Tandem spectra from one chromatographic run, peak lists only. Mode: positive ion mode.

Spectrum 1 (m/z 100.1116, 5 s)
55.0543 100
100.1100 88
83.0840 78
53.0408 5

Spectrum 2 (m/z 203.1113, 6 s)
82.9984 100
101.0095 90
143.0558 78
203.1082 53
127.0525 16
128.9583 12
101.9494 12
83.0892 7

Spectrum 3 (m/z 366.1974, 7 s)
279.0951 100
88.1132 36
366.1978 23
201.0447 12
331.9396 6
223.1155 6

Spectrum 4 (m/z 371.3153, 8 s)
59.0595 100
129.0475 34
88.1097 23
310.8859 23
311.0872 20
266.9814 19
259.1795 18
102.1229 16
266.9445 15
100.1084 15

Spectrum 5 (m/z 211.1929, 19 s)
88.1090 100
169.0912 4

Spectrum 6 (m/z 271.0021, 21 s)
271.0035 100
189.0001 90
104.9920 63
226.9886 51
186.9967 43
106.9967 40
144.9850 36
128.9528 29
62.9838 25
189.0495 20

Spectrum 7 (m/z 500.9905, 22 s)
269.0002 100
254.9813 53
186.9959 45
418.9938 28
418.9741 20
440.9586 19
432.9988 19
104.9904 19
255.0678 17
351.0043 14

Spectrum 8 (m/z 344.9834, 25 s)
344.9851 100
262.9810 88
104.9936 22
328.0830 6
180.9792 4
328.0136 4

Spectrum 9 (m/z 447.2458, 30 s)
447.2472 100
59.0634 12
388.1835 8
430.1855 4
60.0832 3
387.1824 2
60.0673 2
105.0725 2
106.0736 1
280.9580 1

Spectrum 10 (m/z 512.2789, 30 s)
512.2786 100
327.2002 53
100.1126 23
133.0868 12
495.3925 11
126.1058 9
177.1123 7
89.0619 7
409.1552 6
477.2314 5

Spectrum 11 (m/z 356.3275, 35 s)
88.1132 100
356.3279 63
321.1862 16
102.1301 10
339.3174 7
339.1808 7
253.1465 7
338.2090 6
269.2254 5
339.1619 5

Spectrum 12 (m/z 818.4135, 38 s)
415.2113 100
432.2385 54
818.4144 30
387.1808 25
119.0862 14
404.2078 11
281.1397 5

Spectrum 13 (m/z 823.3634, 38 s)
437.1942 100
823.3677 33
409.1626 26

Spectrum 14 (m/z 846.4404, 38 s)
415.2125 100
432.2392 50
846.4418 32
119.0860 11
281.1386 6

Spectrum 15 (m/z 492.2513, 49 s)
363.1699 100
475.2977 78
419.2320 62
88.1123 40
102.1298 34
307.1094 32
251.0451 17
431.9350 10
457.1830 7
371.9094 6

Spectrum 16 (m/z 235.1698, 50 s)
235.1690 100
179.1051 20
218.1113 11
113.9529 7
175.0141 5
217.1997 5
114.9552 4
174.0043 4
157.0129 4
102.0914 3

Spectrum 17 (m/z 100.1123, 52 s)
55.0577 100
100.1143 92
83.0874 78
53.0421 5

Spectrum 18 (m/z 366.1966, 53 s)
279.0930 100
88.1134 29
201.0422 10
245.9961 9
349.2655 5

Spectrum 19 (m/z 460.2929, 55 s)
363.3119 100
380.3426 34
415.2172 29
460.2917 21
119.0872 16
340.2416 10
161.0961 9
443.2732 8
425.1574 7
195.1233 7

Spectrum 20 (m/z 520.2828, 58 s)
520.2848 100
88.1136 41
503.3143 13
416.0865 9
353.8468 8
467.0349 2
100.1191 2

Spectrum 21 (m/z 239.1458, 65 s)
197.0875 100
163.0740 92
105.0383 61
127.0849 57
155.0484 40
88.1150 30
194.9252 30
89.0642 28
128.0313 24
127.0496 24

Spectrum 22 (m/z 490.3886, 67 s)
490.3883 100
100.1132 39
391.2792 9
88.1158 4
263.1147 3
88.1203 3
473.2308 2
473.3260 2
366.9099 2
88.1102 2

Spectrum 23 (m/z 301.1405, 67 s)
301.1412 100
180.9780 59
241.0334 12
189.0070 7
284.1715 4
180.8928 4
240.9911 4
98.9793 4
181.0091 4
154.9314 3

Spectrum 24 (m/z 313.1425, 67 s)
149.0236 100
91.0544 73
205.0836 45
252.9715 14
121.0339 9

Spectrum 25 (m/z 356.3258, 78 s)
227.1266 100
356.3258 68
59.0624 43
165.0920 18
320.2552 17
121.0651 16
339.2491 15
88.1144 12
249.1829 9
161.0938 7

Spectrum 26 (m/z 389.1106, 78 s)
207.0320 100
223.0620 79
281.0545 69
297.0799 48
355.0709 22
372.2348 13
149.0436 12
266.9911 11
194.8936 9
190.9961 9

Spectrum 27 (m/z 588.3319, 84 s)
588.3287 100
489.2194 12
100.1128 11
369.1664 3
328.2962 3
570.2988 2
119.0500 2
526.0677 1
249.1092 1
463.8864 1

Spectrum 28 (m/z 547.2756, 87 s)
547.2792 100
530.3720 13
59.0638 11
502.9809 2
133.0865 2
119.0848 2
403.2317 2
425.0052 1
380.9215 1
209.1161 1

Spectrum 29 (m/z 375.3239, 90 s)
375.3237 100
256.9657 62
315.0010 9
88.1141 8
255.0463 8
135.0776 4
100.1116 4
314.9311 4
98.9758 4
169.1183 4

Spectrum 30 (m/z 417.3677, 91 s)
88.1134 100
417.3689 67
89.1158 6
400.2447 6
88.0789 4
335.1337 4

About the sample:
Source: Rattus norvegicus
Run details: material: lipid standards; method: RP LC-QTOF
Study: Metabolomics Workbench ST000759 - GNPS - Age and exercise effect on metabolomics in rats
